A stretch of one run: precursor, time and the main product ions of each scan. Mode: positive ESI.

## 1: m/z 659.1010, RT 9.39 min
659.092: 100 / 329.154: 10 / 657.492: 8 / 137.055: 8 / 181.080: 8 / 123.040: 7 /
237.108: 7 / 197.075: 6 / 209.077: 5 / 253.098: 5 / 343.171: 4 / 255.117: 4 /
271.113: 4 / 269.131: 4 / 117.091: 4 / 349.178: 4 / 193.082: 4 / 115.074: 4 /
195.096: 4 / 325.156: 4 / 345.153: 4 / 235.123: 3 / 313.153: 3 / 163.070: 3 /
295.148: 3 / 99.043: 3 / 175.128: 3 / 223.094: 3

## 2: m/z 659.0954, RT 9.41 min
659.089: 100 / 181.081: 8 / 123.040: 6 / 209.076: 6 / 657.491: 6 / 329.153: 5 /
197.074: 5 / 193.080: 5 / 255.117: 5 / 211.091: 5 / 295.144: 4 / 195.094: 4 /
137.055: 4 / 251.121: 4 / 389.243: 3 / 237.105: 3 / 341.150: 3 / 117.090: 3 /
133.083: 3 / 179.066: 3 / 99.079: 3 / 235.127: 3 / 325.156: 2 / 175.128: 2 /
253.099: 2 / 223.090: 2 / 179.102: 2 / 345.147: 2

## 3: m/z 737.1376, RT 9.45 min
737.135: 100 / 123.039: 5 / 89.059: 5 / 137.055: 4 / 329.149: 4 / 133.084: 4 /
197.076: 4 / 255.114: 3 / 211.092: 3 / 387.195: 3 / 209.074: 3 / 237.107: 3 /
223.089: 3 / 271.107: 2 / 153.049: 2 / 345.143: 2 / 123.079: 2 / 147.098: 2 /
99.078: 2 / 267.116: 2 / 367.169: 2 / 419.186: 2 / 735.372: 2 / 393.256: 2 /
115.072: 2 / 277.136: 2 / 389.224: 2 / 181.078: 2

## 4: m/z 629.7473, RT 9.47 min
629.741: 100 / 123.040: 13 / 627.892: 9 / 628.143: 8 / 137.054: 8 / 341.151: 7 /
181.081: 7 / 255.116: 7 / 329.149: 7 / 311.141: 6 / 627.474: 6 / 211.089: 6 /
197.076: 5 / 295.150: 5 / 209.074: 5 / 195.097: 5 / 223.091: 5 / 237.106: 4 /
123.078: 4 / 327.138: 4 / 313.155: 4 / 175.128: 4 / 253.099: 4 / 179.066: 4 /
117.089: 4 / 251.119: 4 / 351.211: 3 / 267.117: 3

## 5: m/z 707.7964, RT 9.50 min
707.794: 100 / 197.076: 6 / 181.081: 5 / 137.057: 5 / 123.040: 5 / 329.153: 4 /
133.085: 3 / 195.096: 3 / 209.076: 3 / 193.082: 3 / 255.117: 3 / 403.192: 3 /
99.081: 3 / 237.108: 3 / 89.058: 3 / 211.093: 2 / 313.161: 2 / 117.090: 2 /
705.520: 2 / 223.092: 2 / 295.149: 2 / 341.155: 2 / 381.231: 2 / 115.076: 2 /
179.066: 2 / 311.141: 2 / 251.123: 2 / 345.148: 2

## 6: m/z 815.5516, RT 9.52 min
815.551: 100 / 89.059: 2 / 133.085: 2 / 123.041: 2 / 137.056: 2 / 563.377: 2 /
621.411: 2 / 117.091: 2 / 447.290: 1 / 389.243: 1 / 197.076: 1 / 505.333: 1 /
175.131: 1 / 233.175: 1 / 255.119: 1 / 99.081: 1 / 737.496: 1 / 679.454: 1 /
177.111: 1 / 193.083: 1 / 223.094: 1 / 191.127: 1 / 795.536: 1 / 195.097: 1 /
209.079: 1 / 215.141: 1 / 211.089: 1 / 331.207: 1

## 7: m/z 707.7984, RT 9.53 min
707.796: 100 / 123.041: 6 / 133.085: 6 / 197.076: 5 / 181.083: 5 / 137.057: 4 /
89.060: 4 / 255.120: 4 / 403.187: 4 / 209.077: 3 / 237.110: 3 / 175.132: 3 /
295.149: 3 / 329.157: 3 / 211.092: 3 / 223.092: 3 / 705.356: 3 / 193.082: 3 /
385.181: 2 / 327.141: 2 / 117.091: 2 / 207.099: 2 / 195.100: 2 / 177.111: 2 /
251.121: 2 / 138.064: 2 / 267.121: 2 / 341.153: 2

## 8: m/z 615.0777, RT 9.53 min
615.072: 100 / 123.042: 16 / 329.158: 13 / 197.077: 12 / 181.082: 11 / 237.108: 10 /
255.119: 10 / 137.058: 9 / 313.160: 8 / 183.062: 7 / 209.076: 7 / 195.098: 6 /
613.508: 6 / 253.104: 6 / 311.142: 6 / 251.123: 6 / 309.164: 5 / 325.162: 5 /
295.149: 4 / 123.080: 4 / 613.348: 4 / 267.120: 4 / 193.084: 4 / 221.113: 4 /
223.097: 4 / 405.238: 4 / 109.101: 4 / 265.104: 3

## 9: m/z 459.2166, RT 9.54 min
123.040: 100 / 197.076: 55 / 137.056: 48 / 255.119: 46 / 181.083: 41 / 195.096: 23 /
121.064: 23 / 123.079: 22 / 457.233: 22 / 97.064: 21 / 179.069: 21 / 253.103: 20 /
139.075: 20 / 193.082: 19 / 269.135: 19 / 165.049: 18 / 457.339: 17 / 151.072: 16 /
109.101: 16 / 209.077: 15 / 237.106: 14 / 329.152: 14 / 149.094: 13 / 221.114: 13 /
253.142: 12 / 239.084: 12 / 179.106: 12 / 223.092: 11

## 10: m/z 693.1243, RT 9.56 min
693.121: 100 / 123.042: 7 / 197.078: 5 / 181.083: 4 / 237.109: 4 / 329.157: 4 /
193.081: 4 / 175.132: 3 / 255.119: 3 / 137.058: 3 / 117.090: 3 / 195.100: 3 /
385.183: 3 / 476.293: 3 / 271.114: 2 / 389.245: 2 / 295.151: 2 / 133.084: 2 /
223.095: 2 / 211.089: 2 / 209.075: 2 / 691.508: 2 / 123.080: 2 / 393.212: 2 /
369.184: 2 / 679.444: 2 / 253.102: 2 / 563.365: 2

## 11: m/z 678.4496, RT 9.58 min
678.445: 100 / 675.431: 4 / 197.076: 4 / 137.056: 4 / 675.684: 3 / 675.931: 3 /
123.040: 3 / 175.131: 3 / 117.092: 3 / 181.083: 3 / 253.104: 3 / 193.083: 2 /
255.118: 2 / 271.113: 2 / 329.153: 2 / 505.331: 2 / 676.177: 2 / 675.509: 2 /
251.123: 2 / 211.092: 2 / 349.185: 2 / 675.547: 2 / 387.196: 2 / 109.101: 2 /
237.109: 2 / 223.093: 2 / 209.076: 2 / 323.144: 2

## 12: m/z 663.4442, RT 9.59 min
663.437: 100 / 123.042: 7 / 197.077: 6 / 329.156: 5 / 137.058: 5 / 181.082: 5 /
117.090: 4 / 211.095: 4 / 661.514: 4 / 255.119: 3 / 251.125: 3 / 235.128: 3 /
660.520: 3 / 179.066: 3 / 237.112: 3 / 223.092: 3 / 97.064: 3 / 267.119: 3 /
661.327: 3 / 421.246: 2 / 325.161: 2 / 661.473: 2 / 495.266: 2 / 193.080: 2 /
345.149: 2 / 505.335: 2 / 209.077: 2 / 269.134: 2

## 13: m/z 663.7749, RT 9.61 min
663.770: 100 / 137.057: 5 / 123.042: 5 / 329.156: 5 / 255.120: 4 / 181.084: 4 /
193.082: 4 / 661.513: 3 / 195.098: 3 / 211.094: 3 / 495.263: 3 / 117.091: 3 /
237.109: 3 / 197.078: 2 / 165.052: 2 / 157.122: 2 / 447.296: 2 / 389.249: 2 /
271.112: 2 / 123.080: 2 / 179.065: 2 / 433.273: 2 / 175.131: 2 / 325.159: 2 /
607.384: 2 / 653.403: 2 / 563.365: 2 / 551.320: 2

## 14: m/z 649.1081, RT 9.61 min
123.042: 100 / 255.119: 93 / 329.156: 87 / 197.077: 60 / 181.082: 58 / 211.092: 49 /
123.081: 41 / 117.091: 39 / 237.107: 37 / 137.057: 36 / 195.101: 36 / 587.500: 35 /
505.330: 34 / 647.500: 31 / 193.083: 31 / 647.442: 28 / 115.076: 27 / 221.116: 27 /
647.326: 27 / 323.147: 26 / 99.081: 26 / 253.104: 26 / 311.141: 26 / 207.099: 25 /
209.076: 25 / 645.524: 25 / 341.158: 24 / 109.101: 24

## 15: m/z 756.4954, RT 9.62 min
756.494: 100 / 123.041: 5 / 133.085: 5 / 197.077: 5 / 89.060: 4 / 137.057: 4 /
147.099: 4 / 211.093: 4 / 181.082: 3 / 253.105: 3 / 209.077: 3 / 255.118: 3 /
237.109: 3 / 223.090: 3 / 177.113: 2 / 195.098: 2 / 329.153: 2 / 193.085: 2 /
191.127: 2 / 411.203: 2 / 381.185: 2 / 295.151: 2 / 221.113: 2 / 117.093: 2 /
101.060: 2 / 267.119: 2 / 311.145: 2 / 387.200: 2

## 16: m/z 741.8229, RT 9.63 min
741.819: 100 / 123.042: 6 / 181.084: 4 / 133.084: 3 / 137.057: 3 / 253.105: 3 /
197.077: 3 / 193.082: 3 / 255.118: 3 / 237.110: 3 / 147.102: 3 / 195.097: 2 /
175.131: 2 / 271.114: 2 / 117.091: 2 / 251.125: 2 / 329.156: 2 / 209.077: 2 /
221.112: 2 / 123.081: 2 / 211.094: 2 / 183.064: 2 / 425.210: 2 / 151.079: 2 /
89.061: 2 / 179.105: 2 / 345.151: 2 / 739.373: 2

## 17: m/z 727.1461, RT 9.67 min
727.144: 100 / 181.082: 4 / 123.042: 4 / 89.060: 4 / 117.090: 3 / 133.086: 3 /
197.077: 3 / 137.057: 3 / 329.154: 2 / 237.108: 2 / 255.119: 2 / 267.119: 2 /
311.146: 2 / 195.099: 2 / 209.078: 2 / 685.427: 2 / 221.112: 2 / 725.466: 2 /
115.075: 2 / 367.170: 2 / 725.229: 2 / 175.132: 2 / 147.101: 2 / 179.067: 2 /
387.195: 2 / 369.186: 2 / 351.177: 1 / 385.180: 1

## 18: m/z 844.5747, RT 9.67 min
844.574: 100 / 447.292: 2 / 117.092: 2 / 563.372: 2 / 679.455: 2 / 123.042: 1 /
505.331: 1 / 389.246: 1 / 737.501: 1 / 621.420: 1 / 157.103: 1 / 795.539: 1 /
197.076: 1 / 175.131: 1 / 233.173: 1 / 133.085: 1 / 115.076: 1 / 313.194: 1 /
237.107: 1 / 255.119: 1 / 186.123: 1 / 195.098: 1 / 425.215: 1 / 622.416: 1 /
89.060: 1 / 211.094: 1 / 181.084: 1 / 415.191: 1

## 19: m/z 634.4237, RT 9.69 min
634.420: 100 / 631.404: 8 / 631.651: 8 / 329.157: 8 / 137.057: 7 / 197.078: 6 /
632.152: 5 / 631.902: 5 / 123.041: 4 / 631.479: 4 / 325.161: 4 / 181.083: 3 /
267.116: 3 / 211.092: 3 / 255.119: 3 / 195.100: 3 / 330.158: 3 / 237.109: 3 /
209.077: 3 / 389.246: 3 / 207.099: 3 / 571.505: 3 / 117.090: 3 / 295.152: 2 /
505.335: 2 / 177.085: 2 / 223.093: 2 / 175.132: 2

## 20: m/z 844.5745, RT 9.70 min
844.573: 100 / 790.851: 2 / 790.515: 2 / 621.414: 2 / 123.041: 2 / 790.181: 2 /
447.286: 1 / 117.091: 1 / 505.331: 1 / 89.060: 1 / 737.499: 1 / 563.373: 1 /
791.185: 1 / 679.452: 1 / 175.132: 1 / 177.111: 1 / 133.086: 1 / 115.075: 1 /
195.102: 1 / 181.083: 1 / 137.057: 1 / 197.080: 1 / 186.124: 1 / 235.130: 1 /
273.184: 1 / 795.554: 1 / 283.113: 1 / 331.208: 1

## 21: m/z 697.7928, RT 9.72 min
697.791: 100 / 123.041: 4 / 137.057: 4 / 117.089: 3 / 181.083: 3 / 133.086: 3 /
255.121: 2 / 211.093: 2 / 209.077: 2 / 195.097: 2 / 237.109: 2 / 329.154: 2 /
197.076: 2 / 223.093: 2 / 323.145: 2 / 251.122: 2 / 253.102: 2 / 417.259: 2 /
695.349: 2 / 193.082: 2 / 99.080: 2 / 221.114: 2 / 115.075: 1 / 361.216: 1 /
325.164: 1 / 385.181: 1 / 405.243: 1 / 147.099: 1

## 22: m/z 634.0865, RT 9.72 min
634.085: 100 / 329.152: 15 / 123.041: 11 / 197.076: 10 / 137.057: 10 / 295.147: 8 /
631.506: 7 / 183.064: 7 / 209.078: 6 / 255.117: 6 / 211.093: 6 / 123.079: 6 /
181.081: 5 / 631.409: 5 / 631.456: 5 / 179.105: 5 / 97.064: 5 / 631.653: 4 /
330.154: 4 / 313.159: 4 / 235.132: 4 / 253.140: 4 / 325.158: 4 / 195.099: 4 /
327.138: 3 / 631.318: 3 / 207.095: 3 / 253.105: 3

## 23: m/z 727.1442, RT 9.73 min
727.141: 100 / 123.041: 7 / 181.083: 5 / 197.076: 5 / 137.056: 4 / 195.098: 4 /
237.108: 4 / 255.119: 4 / 193.083: 3 / 369.185: 3 / 329.150: 3 / 447.288: 3 /
267.118: 3 / 253.103: 2 / 133.086: 2 / 311.143: 2 / 89.059: 2 / 725.478: 2 /
563.373: 2 / 341.156: 2 / 121.062: 2 / 221.115: 2 / 403.190: 2 / 147.099: 2 /
271.113: 2 / 440.264: 2 / 367.172: 2 / 117.088: 2

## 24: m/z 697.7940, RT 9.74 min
697.791: 100 / 123.041: 5 / 137.056: 3 / 117.091: 3 / 237.107: 3 / 195.098: 2 /
209.076: 2 / 197.076: 2 / 341.155: 2 / 181.083: 2 / 175.131: 2 / 193.081: 2 /
115.075: 2 / 211.093: 2 / 133.084: 2 / 381.185: 2 / 621.413: 2 / 255.118: 2 /
447.287: 2 / 271.113: 2 / 329.153: 2 / 179.068: 2 / 157.120: 2 / 183.061: 2 /
223.092: 2 / 267.114: 1 / 397.181: 1 / 177.086: 1

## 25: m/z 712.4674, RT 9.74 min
712.466: 100 / 209.076: 4 / 123.040: 3 / 329.155: 3 / 237.110: 3 / 137.057: 3 /
255.117: 3 / 295.151: 3 / 403.192: 3 / 197.077: 2 / 181.080: 2 / 679.453: 2 /
253.103: 2 / 117.092: 2 / 193.083: 2 / 133.085: 2 / 271.113: 2 / 195.098: 2 /
351.172: 2 / 89.059: 2 / 223.095: 2 / 211.094: 2 / 447.284: 2 / 179.067: 2 /
409.216: 2 / 251.089: 2 / 341.154: 2 / 251.123: 2

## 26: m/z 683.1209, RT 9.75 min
683.115: 100 / 197.077: 5 / 123.041: 4 / 137.056: 4 / 237.107: 3 / 117.091: 3 /
181.083: 3 / 183.062: 3 / 679.932: 3 / 253.102: 2 / 681.332: 2 / 255.119: 2 /
193.084: 2 / 195.098: 2 / 87.045: 2 / 329.157: 2 / 381.186: 2 / 209.076: 2 /
233.172: 2 / 295.151: 2 / 175.133: 2 / 157.121: 2 / 265.104: 2 / 377.208: 2 /
679.444: 2 / 367.168: 2 / 239.087: 2 / 311.145: 2

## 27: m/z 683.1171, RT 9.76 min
683.114: 100 / 123.040: 6 / 197.077: 4 / 209.076: 4 / 181.082: 3 / 255.117: 3 /
193.081: 3 / 195.097: 3 / 681.330: 3 / 237.109: 2 / 679.457: 2 / 117.090: 2 /
137.056: 2 / 329.152: 2 / 385.178: 2 / 381.184: 2 / 267.116: 2 / 165.050: 2 /
271.112: 2 / 133.084: 2 / 87.044: 2 / 447.286: 1 / 97.063: 1 / 251.124: 1 /
253.100: 1 / 421.235: 1 / 183.062: 1 / 365.190: 1

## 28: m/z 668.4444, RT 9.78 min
668.439: 100 / 123.041: 8 / 197.077: 5 / 237.108: 5 / 117.090: 4 / 329.155: 4 /
137.057: 4 / 181.083: 3 / 195.097: 3 / 209.075: 3 / 115.075: 3 / 311.146: 3 /
447.290: 3 / 211.094: 3 / 223.092: 3 / 193.084: 3 / 295.146: 3 / 255.115: 3 /
381.184: 2 / 253.103: 2 / 369.183: 2 / 183.060: 2 / 235.128: 2 / 345.150: 2 /
179.068: 2 / 665.400: 2 / 221.113: 2 / 283.112: 2

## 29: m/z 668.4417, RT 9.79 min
668.437: 100 / 123.041: 7 / 329.154: 5 / 181.081: 4 / 137.056: 4 / 195.098: 4 /
117.090: 3 / 237.106: 3 / 197.076: 3 / 209.075: 3 / 175.130: 3 / 255.116: 3 /
223.090: 3 / 211.091: 2 / 115.075: 2 / 295.148: 2 / 253.104: 2 / 251.123: 2 /
193.081: 2 / 505.325: 2 / 157.120: 2 / 666.698: 2 / 267.117: 2 / 323.142: 2 /
563.367: 2 / 351.172: 2 / 409.264: 2 / 349.196: 2

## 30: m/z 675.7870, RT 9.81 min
123.040: 100 / 329.150: 57 / 181.082: 52 / 255.118: 50 / 673.516: 48 / 117.090: 44 /
197.076: 43 / 137.057: 41 / 389.249: 41 / 195.095: 37 / 447.281: 36 / 432.264: 34 /
237.107: 30 / 211.091: 28 / 151.082: 28 / 461.284: 27 / 341.156: 27 / 209.073: 27 /
295.149: 26 / 403.238: 26 / 673.323: 26 / 435.254: 25 / 175.130: 25 / 490.303: 24 /
267.116: 23 / 621.405: 23 / 165.087: 23 / 357.149: 23

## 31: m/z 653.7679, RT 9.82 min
653.762: 100 / 123.041: 8 / 197.077: 5 / 329.155: 4 / 117.090: 4 / 209.077: 4 /
181.081: 4 / 211.091: 3 / 237.106: 3 / 195.097: 3 / 351.173: 3 / 193.082: 3 /
221.112: 3 / 255.119: 3 / 447.283: 3 / 341.149: 3 / 313.157: 3 / 175.131: 2 /
563.366: 2 / 335.176: 2 / 163.071: 2 / 137.056: 2 / 505.325: 2 / 369.181: 2 /
157.121: 2 / 235.128: 2 / 223.092: 2 / 621.404: 2

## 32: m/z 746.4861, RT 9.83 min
746.485: 100 / 133.085: 5 / 123.040: 3 / 329.153: 3 / 181.081: 3 / 255.118: 3 /
197.076: 3 / 299.058: 3 / 195.095: 3 / 385.178: 2 / 89.060: 2 / 177.110: 2 /
743.586: 2 / 403.192: 2 / 115.074: 2 / 193.084: 2 / 237.107: 2 / 209.075: 2 /
137.054: 1 / 251.119: 1 / 443.220: 1 / 149.044: 1 / 387.193: 1 / 117.089: 1 /
369.185: 1 / 383.198: 1 / 253.100: 1 / 341.151: 1

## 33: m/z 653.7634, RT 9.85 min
653.761: 100 / 123.040: 4 / 389.244: 3 / 137.056: 3 / 117.089: 3 / 329.153: 3 /
209.077: 3 / 255.117: 3 / 505.326: 2 / 181.082: 2 / 447.285: 2 / 193.080: 2 /
237.108: 2 / 211.090: 2 / 295.149: 2 / 197.076: 2 / 133.083: 2 / 341.155: 2 /
195.098: 2 / 221.114: 2 / 175.131: 2 / 179.066: 1 / 87.043: 1 / 563.370: 1 /
621.409: 1 / 183.062: 1 / 351.173: 1 / 279.119: 1

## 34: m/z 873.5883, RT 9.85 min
873.588: 100 / 563.369: 2 / 505.327: 2 / 117.090: 2 / 621.408: 2 / 447.286: 2 /
737.489: 2 / 175.130: 1 / 389.243: 1 / 679.451: 1 / 795.532: 1 / 123.041: 1 /
853.565: 1 / 680.452: 1 / 157.120: 1 / 197.077: 1 / 564.370: 1 / 137.056: 1 /
622.416: 1 / 233.172: 1 / 99.080: 1 / 796.531: 1 / 738.487: 1

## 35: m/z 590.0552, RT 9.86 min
590.055: 100 / 587.493: 19 / 587.539: 15 / 123.040: 11 / 181.082: 8 / 588.537: 8 /
197.076: 8 / 329.154: 7 / 255.118: 7 / 588.496: 7 / 193.081: 7 / 195.097: 6 /
183.061: 5 / 209.076: 5 / 237.107: 5 / 137.055: 4 / 123.078: 4 / 447.287: 4 /
587.384: 4 / 311.141: 3 / 211.090: 3 / 253.102: 3 / 271.111: 3 / 251.122: 3 /
267.115: 3 / 529.452: 3 / 109.099: 3 / 530.454: 3

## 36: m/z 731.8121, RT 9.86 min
731.810: 100 / 123.040: 3 / 237.105: 3 / 133.084: 3 / 137.055: 3 / 197.075: 3 /
329.153: 3 / 181.080: 2 / 729.555: 2 / 89.059: 2 / 117.089: 2 / 255.116: 2 /
209.074: 2 / 211.095: 2 / 295.145: 2 / 195.097: 2 / 99.079: 2 / 385.178: 1 /
341.151: 1 / 425.207: 1 / 193.079: 1 / 115.075: 1 / 253.137: 1 / 347.193: 1 /
593.377: 1 / 309.163: 1 / 223.093: 1 / 271.112: 1

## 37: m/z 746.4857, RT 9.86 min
746.484: 100 / 123.041: 4 / 197.075: 3 / 137.056: 3 / 181.081: 3 / 195.096: 3 /
117.089: 3 / 255.116: 3 / 237.106: 2 / 329.153: 2 / 385.180: 2 / 193.082: 2 /
311.142: 2 / 223.090: 2 / 89.059: 2 / 133.084: 2 / 403.189: 2 / 387.196: 2 /
295.149: 2 / 209.076: 2 / 369.183: 2 / 743.570: 2 / 271.113: 1 / 177.109: 1 /
307.143: 1 / 325.158: 1 / 221.111: 1 / 108.085: 1

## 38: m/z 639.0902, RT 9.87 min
639.085: 100 / 123.040: 8 / 209.076: 5 / 197.076: 5 / 211.091: 4 / 329.152: 4 /
237.107: 3 / 181.082: 3 / 195.097: 3 / 389.242: 3 / 251.122: 3 / 223.090: 3 /
637.311: 3 / 175.131: 3 / 295.147: 3 / 239.085: 3 / 193.079: 3 / 255.118: 2 /
117.090: 2 / 267.116: 2 / 165.089: 2 / 323.138: 2 / 419.250: 2 / 137.056: 2 /
405.240: 2 / 447.282: 2 / 115.073: 2 / 335.174: 2

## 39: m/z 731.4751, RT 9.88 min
731.474: 100 / 123.040: 4 / 117.090: 3 / 137.056: 3 / 133.085: 2 / 89.059: 2 /
729.566: 2 / 237.105: 2 / 197.076: 2 / 209.076: 2 / 329.150: 2 / 255.115: 2 /
221.111: 2 / 181.081: 2 / 223.090: 2 / 175.130: 2 / 295.148: 2 / 267.115: 2 /
311.144: 1 / 387.187: 1 / 195.093: 1 / 123.079: 1 / 207.094: 1 / 211.092: 1 /
729.381: 1 / 193.080: 1 / 233.170: 1 / 253.101: 1

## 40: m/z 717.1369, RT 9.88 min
717.133: 100 / 715.447: 5 / 123.041: 5 / 197.075: 4 / 117.090: 4 / 715.565: 4 /
209.075: 3 / 329.152: 3 / 193.081: 3 / 255.116: 3 / 181.080: 3 / 137.056: 3 /
179.066: 2 / 211.091: 2 / 714.477: 2 / 253.103: 2 / 133.083: 2 / 251.121: 2 /
387.191: 2 / 195.096: 2 / 403.188: 2 / 715.359: 2 / 341.153: 2 / 369.182: 2 /
323.142: 1 / 175.129: 1 / 138.063: 1 / 714.220: 1

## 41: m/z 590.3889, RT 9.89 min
590.388: 100 / 587.492: 36 / 588.494: 18 / 123.040: 18 / 587.535: 17 / 197.076: 15 /
588.540: 12 / 255.116: 12 / 137.056: 10 / 329.153: 8 / 181.080: 8 / 237.106: 8 /
209.077: 8 / 123.079: 7 / 195.097: 6 / 183.060: 6 / 587.411: 6 / 193.081: 5 /
267.117: 4 / 211.092: 4 / 588.405: 4 / 277.172: 4 / 269.130: 4 / 271.111: 4 /
179.065: 4 / 251.123: 4 / 221.109: 4 / 313.157: 4

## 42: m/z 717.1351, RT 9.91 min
717.133: 100 / 123.040: 4 / 197.076: 3 / 329.149: 3 / 669.397: 2 / 237.110: 2 /
670.399: 2 / 715.443: 2 / 715.560: 2 / 181.081: 2 / 209.075: 2 / 195.097: 2 /
177.110: 2 / 133.086: 2 / 255.116: 2 / 267.116: 2 / 137.056: 2 / 117.088: 2 /
385.176: 2 / 193.082: 2 / 387.193: 2 / 381.184: 1 / 341.153: 1 / 223.089: 1 /
115.074: 1 / 179.066: 1 / 715.342: 1 / 251.122: 1

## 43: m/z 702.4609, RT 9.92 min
702.457: 100 / 123.040: 6 / 137.055: 4 / 197.077: 4 / 329.151: 4 / 255.115: 3 /
181.081: 3 / 699.536: 3 / 223.092: 3 / 237.106: 3 / 209.075: 3 / 117.089: 3 /
195.097: 2 / 221.113: 2 / 253.100: 2 / 385.179: 2 / 699.339: 2 / 267.116: 2 /
193.080: 2 / 403.192: 2 / 309.163: 2 / 505.324: 2 / 115.072: 2 / 153.050: 2 /
343.167: 2 / 357.145: 2 / 177.112: 2 / 295.148: 2

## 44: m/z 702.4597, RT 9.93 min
702.457: 100 / 123.040: 6 / 137.055: 4 / 197.076: 3 / 195.095: 3 / 255.114: 3 /
181.082: 3 / 193.082: 3 / 117.090: 2 / 175.130: 2 / 209.075: 2 / 237.105: 2 /
329.151: 2 / 313.159: 2 / 235.126: 2 / 295.145: 2 / 271.111: 2 / 341.150: 2 /
447.283: 2 / 267.115: 2 / 385.176: 2 / 381.178: 2 / 699.544: 2 / 700.540: 2 /
211.090: 2 / 251.120: 1 / 399.190: 1 / 699.479: 1

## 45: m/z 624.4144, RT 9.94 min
622.017: 100 / 539.997: 11 / 624.408: 7 / 477.982: 4 / 558.006: 4 / 393.963: 3 /
475.984: 2 / 455.979: 2

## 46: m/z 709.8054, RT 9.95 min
123.040: 100 / 329.152: 92 / 197.075: 89 / 209.076: 72 / 447.286: 67 / 133.083: 54 /
425.252: 53 / 137.055: 53 / 117.090: 52 / 403.185: 52 / 454.276: 52 / 115.074: 50 /
195.096: 46 / 89.059: 45 / 687.784: 45 / 175.130: 44 / 389.243: 44 / 483.295: 43 /
438.279: 42 / 181.080: 40 / 363.184: 40 / 255.117: 39 / 193.080: 39 / 351.216: 38 /
707.313: 36 / 707.373: 36 / 157.100: 36 / 251.121: 35

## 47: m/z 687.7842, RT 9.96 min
687.780: 100 / 685.559: 5 / 329.151: 5 / 181.081: 4 / 123.040: 4 / 255.116: 3 /
197.074: 3 / 209.074: 3 / 115.073: 3 / 137.054: 3 / 685.424: 3 / 253.099: 3 /
195.095: 2 / 183.060: 2 / 193.081: 2 / 369.184: 2 / 133.083: 2 / 211.090: 2 /
117.090: 2 / 239.085: 2 / 267.117: 2 / 251.120: 2 / 175.129: 2 / 223.088: 2 /
685.345: 2 / 309.126: 2 / 313.154: 2 / 621.406: 2

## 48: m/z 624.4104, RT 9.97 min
622.016: 100 / 539.995: 12 / 624.408: 11 / 477.980: 4 / 558.005: 4 / 475.984: 3 /
393.963: 3 / 455.979: 2

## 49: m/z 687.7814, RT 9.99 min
687.780: 100 / 685.557: 3 / 123.040: 3 / 181.079: 3 / 329.150: 3 / 685.422: 2 /
137.054: 2 / 385.174: 2 / 255.115: 2 / 253.100: 2 / 157.119: 2 / 117.089: 1 /
197.074: 1 / 237.106: 1 / 133.083: 1 / 195.095: 1 / 325.155: 1 / 233.171: 1 /
447.284: 1 / 193.080: 1 / 341.151: 1 / 115.074: 1 / 313.156: 1 / 311.138: 1 /
209.073: 1 / 505.318: 1 / 439.269: 1 / 621.405: 1

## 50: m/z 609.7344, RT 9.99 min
609.732: 100 / 123.039: 6 / 181.079: 4 / 329.152: 3 / 389.241: 3 / 255.114: 3 /
137.055: 3 / 117.089: 3 / 325.151: 3 / 195.094: 3 / 253.135: 3 / 447.284: 3 /
197.072: 3 / 209.075: 3 / 307.148: 2 / 251.119: 2 / 323.139: 2 / 293.132: 2 /
563.362: 2 / 179.102: 2 / 179.065: 2 / 295.143: 2 / 505.323: 2 / 311.139: 2 /
237.107: 2 / 337.154: 2 / 253.100: 2 / 607.323: 2

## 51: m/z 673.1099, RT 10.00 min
673.104: 100 / 671.422: 10 / 123.039: 6 / 671.544: 5 / 329.151: 5 / 255.116: 5 /
197.074: 4 / 137.055: 4 / 209.075: 4 / 181.080: 3 / 313.154: 3 / 237.107: 3 /
193.081: 3 / 195.097: 3 / 385.178: 3 / 505.330: 2 / 369.181: 2 / 123.079: 2 /
671.335: 2 / 447.288: 2 / 223.089: 2 / 108.084: 2 / 117.090: 2 / 311.141: 2 /
253.099: 2 / 175.129: 2 / 253.137: 2 / 221.109: 2

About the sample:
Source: Mus musculus
MS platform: maXis
Preparation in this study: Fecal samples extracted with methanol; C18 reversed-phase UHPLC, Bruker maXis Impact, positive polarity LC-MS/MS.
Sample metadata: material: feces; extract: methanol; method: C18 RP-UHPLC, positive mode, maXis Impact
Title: SEED Mouse Fecal
Keywords: mouse, fecal, SEED
